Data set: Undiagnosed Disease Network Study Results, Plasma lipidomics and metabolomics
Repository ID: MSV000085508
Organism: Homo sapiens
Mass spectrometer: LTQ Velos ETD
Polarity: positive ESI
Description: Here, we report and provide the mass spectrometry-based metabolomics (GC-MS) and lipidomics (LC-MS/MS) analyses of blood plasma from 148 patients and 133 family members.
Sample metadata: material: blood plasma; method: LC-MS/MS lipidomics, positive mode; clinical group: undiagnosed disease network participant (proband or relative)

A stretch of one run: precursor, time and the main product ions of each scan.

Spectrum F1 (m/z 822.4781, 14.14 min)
strong (>30%): 604.370 766.531
medium (5-30%): 386.225 518.373 548.434 763.673
weak (<5%): 762.594 804.709

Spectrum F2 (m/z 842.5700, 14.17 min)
strong (>30%): 246.206 308.147 309.375 341.315 385.110 453.219 496.276 499.284 540.221 562.215 563.358 624.623 739.312 740.382 768.579 780.880 783.491 786.339 789.476 806.547 810.870 824.433
medium (5-30%): 177.072 316.965 573.359 757.666

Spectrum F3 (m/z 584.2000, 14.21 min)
strong (>30%): 535.166
medium (5-30%): 237.079 238.071 239.061 373.112 534.366

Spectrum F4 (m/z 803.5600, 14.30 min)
strong (>30%): 219.063 220.082 785.511 786.469
medium (5-30%): 184.086 203.098 204.065 221.062 718.405 721.524 729.223 730.178 743.422 744.570 745.551
weak (<5%): 283.122 481.212 483.167 523.322 561.456 571.338 575.311 613.540 673.355 759.477 761.108 795.020

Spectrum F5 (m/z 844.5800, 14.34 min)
strong (>30%): 629.405 759.506 784.520 785.567 788.333 809.551 826.624 827.565
medium (5-30%): 222.000 283.802 311.282 439.181 441.237 468.321 502.696 522.835 536.267 541.182 584.550 616.559 623.371 628.395 697.378 731.608 738.912 741.485 760.357 761.290 763.392 770.433 782.382 786.500 801.433 808.289 812.676 814.305

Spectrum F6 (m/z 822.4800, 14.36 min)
strong (>30%): 604.526 763.770 766.518
medium (5-30%): 370.306 386.297 523.677 548.226 549.458 588.404 599.674 710.730 720.981 737.547 762.804 764.808 777.037 778.751 794.739 804.580 805.640
weak (<5%): 312.304 376.319 382.419 605.196 630.272 634.551 638.657 688.694 701.291 703.344 719.657 721.590 740.597 759.603 765.582 810.868

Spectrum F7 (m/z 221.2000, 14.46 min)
strong (>30%): 179.114 203.156
medium (5-30%): 108.976 111.135 121.132 122.139 137.181 139.003 147.192 151.091 163.038 175.164 193.206
weak (<5%): 63.095 113.081 125.041 180.089 204.235

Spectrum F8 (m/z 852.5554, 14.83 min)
strong (>30%): 183.989 507.394 634.410 806.963 834.644 835.688
medium (5-30%): 265.199 283.101 411.426 466.408 467.220 532.592 553.542 570.684 578.573 579.542 592.659 601.584 618.521 625.624 671.853 694.474 702.943 707.556 709.466 737.389 750.771 752.563 767.438 789.656 792.461 793.585 794.590 817.192 824.866 825.609

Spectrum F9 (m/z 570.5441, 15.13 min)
strong (>30%): 225.189 272.306
medium (5-30%): 121.027 135.067 149.101 254.299 271.322 328.375 371.287 496.567 552.498 553.478
weak (<5%): 123.092 137.069 151.066 163.176 172.060 207.108

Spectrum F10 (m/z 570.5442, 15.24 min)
strong (>30%): 225.172 272.318
medium (5-30%): 134.991 137.061 149.104 207.144 254.296 271.321 328.376 496.584 553.427
weak (<5%): 121.030 123.061 151.093 158.136

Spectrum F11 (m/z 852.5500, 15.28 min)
strong (>30%): 282.928 570.518 592.505
medium (5-30%): 610.463
weak (<5%): 264.897

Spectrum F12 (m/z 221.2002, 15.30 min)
strong (>30%): 175.112 203.156
medium (5-30%): 109.037 111.108 133.031 135.036 136.068 137.108 161.094 161.955 163.107 165.119 177.055 179.134
weak (<5%): 112.957 119.094 120.999 125.004 151.081

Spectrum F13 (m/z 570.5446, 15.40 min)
strong (>30%): 225.130 272.240
medium (5-30%): 134.999 137.043 149.018 254.216 271.198 328.290 496.478 553.382
weak (<5%): 121.004 122.980 151.010 158.098 172.135 207.162 371.191 514.391

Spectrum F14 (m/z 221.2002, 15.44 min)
strong (>30%): 203.192
medium (5-30%): 125.055 137.084 149.073 161.088 163.168 165.034 175.138 193.052
weak (<5%): 111.152 123.102 133.092 135.136 147.159 204.153

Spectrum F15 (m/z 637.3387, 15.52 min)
strong (>30%): 375.049 431.133
medium (5-30%): 311.033 353.149 367.153 581.220
weak (<5%): 281.061 337.102 385.138 417.135

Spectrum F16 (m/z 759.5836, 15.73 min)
strong (>30%): 697.579 699.538 700.531 701.517 729.579 741.373 742.522
medium (5-30%): 184.008 269.081 429.272 430.160 492.564 503.373 513.387 514.421 570.552 571.362 572.753 574.605 608.008 619.178 620.237 622.274 629.452 635.542 636.728 638.795 640.513 654.688 683.491 698.512 717.365 724.913 730.439 743.713 751.242

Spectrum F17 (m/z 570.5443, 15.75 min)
strong (>30%): 225.159 272.318
medium (5-30%): 135.048 137.055 149.025 254.304 328.368 496.571 553.422
weak (<5%): 121.034 123.047 151.176 158.187 207.206 514.520

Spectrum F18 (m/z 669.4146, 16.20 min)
strong (>30%): 499.238 555.300
medium (5-30%): 164.921 165.876 283.261 286.835 372.716 387.090 443.164 500.242 556.304 611.362
weak (<5%): 101.019 103.904 155.815 272.983

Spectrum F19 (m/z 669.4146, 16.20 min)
strong (>30%): 611.299
medium (5-30%): 539.297 593.087 609.415 651.608 652.476
weak (<5%): 367.202 423.174 477.270 481.258 483.171 523.481 544.569 611.915 613.335 633.557

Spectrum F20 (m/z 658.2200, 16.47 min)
strong (>30%): 237.079 239.075
medium (5-30%): 163.060 238.079
weak (<5%): 311.097 313.094

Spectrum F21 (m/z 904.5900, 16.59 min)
strong (>30%): 887.715
medium (5-30%): 334.801 341.349 385.382 502.342 529.212 600.461 601.392 627.532 750.593 803.533 820.411 844.638 845.812 873.198 874.965 886.444
weak (<5%): 333.324 472.348 514.439 552.561 604.412 623.469 624.427 644.081 667.625 752.700 754.715 761.687 770.970 785.482 794.134 800.426 831.681 869.606 898.722

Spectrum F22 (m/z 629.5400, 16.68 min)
strong (>30%): 341.371 342.343 343.313
medium (5-30%): 270.213
weak (<5%): 203.155 269.235 344.225

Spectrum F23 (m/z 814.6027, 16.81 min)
strong (>30%): 146.982 184.073 631.467
medium (5-30%): 341.303 342.307 609.487 629.548 755.452 814.593
weak (<5%): 193.018 213.814 226.048 377.807 414.830 439.887 596.486 760.248

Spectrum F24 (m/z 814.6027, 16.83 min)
strong (>30%): 629.589 755.526
medium (5-30%): 627.720 628.634 631.567 756.690

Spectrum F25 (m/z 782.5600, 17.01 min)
strong (>30%): 183.990
medium (5-30%): 184.946 185.942

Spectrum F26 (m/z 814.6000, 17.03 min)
strong (>30%): 629.602
medium (5-30%): 627.596 628.627 755.551

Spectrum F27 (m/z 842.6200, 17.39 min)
strong (>30%): 784.704 804.567 805.565
medium (5-30%): 783.030 783.694 842.612
weak (<5%): 464.402 502.375 600.330 629.695 659.572 824.708

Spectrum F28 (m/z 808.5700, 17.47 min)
strong (>30%): 184.024
medium (5-30%): 185.015 186.011 749.559
weak (<5%): 625.601 748.541

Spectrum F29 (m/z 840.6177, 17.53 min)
strong (>30%): 560.392 655.617 781.586 782.587
medium (5-30%): 184.112 238.065 455.048 500.453 502.417 556.170 599.559 657.605 699.718 739.641 766.563 779.647 780.699 797.686 805.589 808.591 822.656 823.624
weak (<5%): 459.335 477.273 501.502 504.345 525.368 540.518 558.406 583.599 698.060 758.591 778.597 796.546 804.551 806.527

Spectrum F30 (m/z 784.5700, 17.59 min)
strong (>30%): 184.037
medium (5-30%): 185.038 186.017 725.561
